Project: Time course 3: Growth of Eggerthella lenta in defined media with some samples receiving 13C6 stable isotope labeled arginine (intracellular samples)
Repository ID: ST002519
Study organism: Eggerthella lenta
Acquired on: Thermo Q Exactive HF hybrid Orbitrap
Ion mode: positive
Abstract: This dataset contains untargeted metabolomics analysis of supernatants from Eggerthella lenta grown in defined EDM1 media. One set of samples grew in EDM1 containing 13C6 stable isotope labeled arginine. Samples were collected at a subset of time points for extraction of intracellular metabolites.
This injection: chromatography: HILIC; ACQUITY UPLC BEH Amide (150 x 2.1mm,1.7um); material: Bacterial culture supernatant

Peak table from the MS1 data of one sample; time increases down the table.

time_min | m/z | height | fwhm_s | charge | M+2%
2.07 | 258.8862 | 9.3e4 | 11 | - | -
2.07 | 176.9597 | 8.6e4 | 8 | - | -
2.07 | 217.0976 | 7.5e4 | 4 | - | -
2.07 | 297.9174 | 6.6e4 | 6 | - | -
2.07 | 127.0868 | 5.5e4 | 8 | - | -
2.07 | 196.1511 | 5.5e4 | 7 | - | -
2.07 | 203.9708 | 5.3e4 | 8 | - | -
2.07 | 394.3527 | 5.1e4 | 5 | - | -
2.07 | 151.1313 | 5.0e4 | 14 | - | -
2.07 | 145.9889 | 4.9e4 | 14 | - | -
2.07 | 110.0602 | 4.4e4 | 8 | - | -
2.07 | 215.0352 | 4.3e4 | 5 | - | -
2.07 | 520.3344 | 3.2e4 | 5 | - | -
2.08 | 197.9801 | 9.7e4 | 7 | - | -
2.08 | 182.9978 | 8.6e4 | 6 | - | -
2.08 | 90.5071 | 6.5e4 | 24 | - | -
2.08 | 110.5219 | 5.7e4 | 8 | - | -
2.08 | 144.9969 | 5.1e4 | 4 | - | -
2.09 | 214.1156 | 1.4e5 | 14 | - | -
2.09 | 198.1744 | 7.8e4 | 12 | - | -
2.09 | 301.9135 | 6.3e4 | 6 | - | -
2.09 | 214.0428 | 5.7e4 | 6 | - | -
2.09 | 164.1071 | 3.8e4 | 5 | - | -
2.10 | 141.9527 | 2.4e5 | 13 | - | -
2.10 | 142.0040 | 1.8e5 | 9 | - | -
2.10 | 172.1529 | 9.6e4 | 50 | - | -
2.10 | 276.8972 | 8.9e4 | 13 | - | -
2.10 | 198.1959 | 8.9e4 | 10 | - | -
2.10 | 99.0135 | 6.7e4 | 5 | - | -
2.10 | 155.1180 | 4.6e4 | 13 | - | -
2.10 | 438.3794 | 4.3e4 | 7 | - | -
2.10 | 215.1048 | 9.9e4 | 6 | - | -
2.10 | 183.9836 | 8.7e4 | 6 | - | -
2.11 | 302.2694 | 8.3e4 | 5 | - | -
2.11 | 363.7900 | 6.8e4 | 11 | - | -
2.11 | 77.9989 | 6.6e4 | 26 | - | -
2.11 | 356.0441 | 4.1e4 | 4 | - | -
2.11 | 355.9332 | 3.4e4 | 8 | - | -
2.12 | 131.1626 | 2.7e5 | 8 | - | -
2.12 | 305.2885 | 1.6e5 | 17 | - | -
2.12 | 141.9673 | 1.0e5 | 49 | - | -
2.12 | 145.0155 | 6.7e4 | 8 | - | -
2.12 | 146.9894 | 4.8e4 | 13 | - | -
2.13 | 141.9894 | 8.6e4 | 20 | - | -
2.13 | 184.5399 | 6.5e4 | 16 | - | -
2.13 | 212.1650 | 6.4e4 | 15 | - | -
2.13 | 182.9703 | 6.3e4 | 4 | - | -
2.13 | 177.9801 | 5.7e4 | 18 | - | -
2.13 | 130.0501 | 5.5e4 | 28 | - | -
2.13 | 91.0544 | 4.4e4 | 3 | - | -
2.13 | 432.8232 | 4.1e4 | 4 | - | -
2.13 | 198.1344 | 3.9e4 | 3 | - | -
2.14 | 338.3423 | 4.4e4 | 15 | - | -
2.14 | 223.0545 | 4.2e4 | 8 | - | -
2.14 | 146.9919 | 3.6e4 | 9 | - | -
2.14 | 80.0496 | 3.3e4 | 22 | - | -
2.16 | 214.1458 | 3.4e5 | 10 | 1 | -
2.16 | 134.0814 | 7.4e4 | 5 | - | -
2.16 | 99.0137 | 7.3e4 | 13 | - | -
2.16 | 140.9667 | 6.9e4 | 9 | - | -
2.16 | 274.2743 | 1.4e5 | 31 | - | -
2.16 | 146.9738 | 1.0e5 | 16 | - | -
2.16 | 99.9694 | 7.4e4 | 2 | - | -
2.16 | 144.9941 | 7.0e4 | 26 | - | -
2.16 | 183.0012 | 5.8e4 | 6 | - | -
2.16 | 217.0980 | 5.8e4 | 19 | - | -
2.16 | 239.1495 | 5.6e4 | 11 | - | -
2.16 | 343.2120 | 4.1e4 | 4 | - | -
2.16 | 155.1546 | 3.9e4 | 6 | - | -
2.16 | 437.7967 | 3.0e4 | 4 | - | -
2.17 | 214.1495 | 2.5e5 | 5 | - | -
2.17 | 144.1749 | 1.4e5 | 4 | - | -
2.17 | 214.0571 | 7.0e4 | 6 | - | -
2.17 | 214.2048 | 4.5e4 | 6 | - | -
2.17 | 142.9872 | 3.3e4 | 10 | - | -
2.18 | 74.0852 | 6.0e4 | 8 | - | -
2.18 | 106.0500 | 4.5e4 | 20 | - | -
2.18 | 462.1471 | 4.4e4 | 9 | - | -
2.19 | 74.0997 | 1.2e5 | 4 | - | -
2.19 | 214.0468 | 4.2e4 | 7 | - | -
2.19 | 97.9652 | 4.2e4 | 6 | - | -
2.21 | 196.1616 | 2.4e5 | 10 | - | -
2.21 | 214.1158 | 1.2e5 | 15 | - | -
2.21 | 214.0602 | 1.1e5 | 12 | - | -
2.21 | 215.1044 | 8.6e4 | 5 | - | -
2.21 | 218.1537 | 5.9e4 | 27 | - | -
2.21 | 140.9665 | 5.1e4 | 8 | - | -
2.21 | 449.8147 | 4.5e4 | 11 | - | -
2.21 | 230.2477 | 4.2e4 | 6 | - | -
2.23 | 214.0667 | 2.8e5 | 6 | - | -
2.23 | 182.9775 | 1.9e5 | 8 | - | -
2.23 | 197.1687 | 8.2e4 | 2 | - | -
2.23 | 233.1220 | 6.6e4 | 33 | - | -
2.23 | 241.2283 | 5.5e4 | 7 | - | -
2.23 | 178.0354 | 5.1e4 | 9 | - | -
2.23 | 223.0544 | 4.2e4 | 9 | - | -
2.23 | 254.2237 | 3.5e4 | 7 | - | -
2.23 | 200.1849 | 3.2e4 | 6 | - | -
2.23 | 74.9376 | 3.1e4 | 6 | - | -
2.24 | 182.9685 | 6.4e4 | 19 | - | -
